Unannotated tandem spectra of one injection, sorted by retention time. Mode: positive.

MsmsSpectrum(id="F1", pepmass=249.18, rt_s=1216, msms=[(121.0004, 3), (173.0881, 5), (175.1940, 8), (189.0570, 15), (191.0613, 2), (192.8717, 4), (202.8531, 10), (205.0596, 4), (216.8588, 26), (231.0399, 100), (232.1355, 4)])

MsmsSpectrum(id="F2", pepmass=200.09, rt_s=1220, msms=[(79.0833, 2), (84.8723, 7), (112.1082, 10), (126.0790, 10), (126.8700, 9), (154.8115, 25), (158.0335, 4), (164.0276, 8), (167.9321, 75), (169.9529, 3), (172.0093, 100), (182.0930, 61), (182.9731, 21)])

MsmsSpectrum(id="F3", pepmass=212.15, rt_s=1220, msms=[(93.9928, 6), (113.9092, 7), (123.0119, 5), (125.9612, 29), (138.9486, 4), (151.9568, 5), (162.9989, 26), (168.9198, 7), (170.0912, 100), (179.7989, 11), (183.9408, 14), (193.8868, 38), (194.9633, 28), (197.0434, 5)])

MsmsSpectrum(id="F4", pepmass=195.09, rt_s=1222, msms=[(88.8609, 7), (106.9548, 3), (132.9277, 3), (137.9748, 11), (162.8110, 100), (167.0061, 6), (177.0384, 22), (178.0243, 2)])

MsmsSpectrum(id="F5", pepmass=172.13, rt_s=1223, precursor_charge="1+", msms=[(88.9881, 11), (89.9845, 7), (127.0444, 3), (128.0503, 3), (139.8142, 100), (154.0103, 9), (154.8970, 17)])

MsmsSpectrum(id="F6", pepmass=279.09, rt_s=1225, msms=[(148.8466, 76), (166.8822, 4), (200.8977, 71), (204.0420, 6), (204.7601, 100), (222.9431, 6), (233.0564, 7), (246.8917, 25), (261.1129, 6)])

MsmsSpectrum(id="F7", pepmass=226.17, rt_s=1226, msms=[(119.9486, 2), (147.9064, 10), (164.9425, 3), (165.9602, 2), (169.9339, 100), (179.8702, 2), (182.0412, 3), (182.8620, 3), (184.0232, 53), (191.0353, 2), (194.0158, 26), (208.0850, 20), (209.0668, 12), (209.8874, 7)])

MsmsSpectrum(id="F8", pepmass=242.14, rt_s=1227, msms=[(96.0500, 3), (125.1223, 2), (156.9987, 3), (162.9191, 6), (185.9501, 100), (189.0441, 2), (193.0543, 4), (199.9803, 62), (206.8221, 6), (209.0454, 2), (210.0276, 17), (212.0899, 4), (224.0708, 32), (225.0482, 6)])

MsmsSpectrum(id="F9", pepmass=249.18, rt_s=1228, msms=[(147.0248, 3), (160.9669, 5), (164.8928, 4), (175.0884, 3), (178.9615, 3), (189.1214, 6), (193.0555, 7), (203.0651, 13), (206.9814, 5), (213.1237, 6), (216.8069, 30), (221.0432, 4), (231.0510, 100), (231.8388, 2)])

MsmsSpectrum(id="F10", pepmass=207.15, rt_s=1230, msms=[(71.9526, 12), (88.8766, 40), (117.0863, 5), (118.9195, 5), (124.9654, 5), (132.9295, 66), (145.0530, 30), (147.0304, 10), (150.8802, 100), (160.9917, 5), (164.8640, 15), (173.8966, 6), (174.8230, 58), (188.8342, 25)])

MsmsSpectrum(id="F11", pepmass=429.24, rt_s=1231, msms=[(262.9459, 9), (298.8330, 6), (309.2851, 21), (316.6752, 8), (318.8522, 11), (329.0816, 14), (340.8867, 68), (353.2013, 6), (367.4261, 6), (371.1771, 11), (383.0421, 100), (397.1464, 18), (410.7893, 10), (419.8511, 9)])

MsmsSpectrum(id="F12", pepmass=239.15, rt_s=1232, msms=[(71.9449, 9), (90.8750, 21), (132.9307, 29), (137.1391, 10), (171.0400, 13), (180.9487, 18), (181.9838, 100), (193.1354, 21), (194.9009, 46), (197.0964, 11), (207.0025, 71), (209.0202, 40), (220.9862, 82), (222.8910, 23)])

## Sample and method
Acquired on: LTQ Orbitrap XL
Study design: Non-target screening of polar organic contaminants in Swiss wastewater effluent using high resolution MS/MS.
Preparation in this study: LC-HRMS/MS on LTQ Orbitrap XL, positive electrospray ionization mode.
Method: positive mode, LTQ Orbitrap XL
Material: wastewater effluent
Project: Characterising Swiss Wastewater with HR-MS/MS 2014
Tags: Wastewater effluent
Accession: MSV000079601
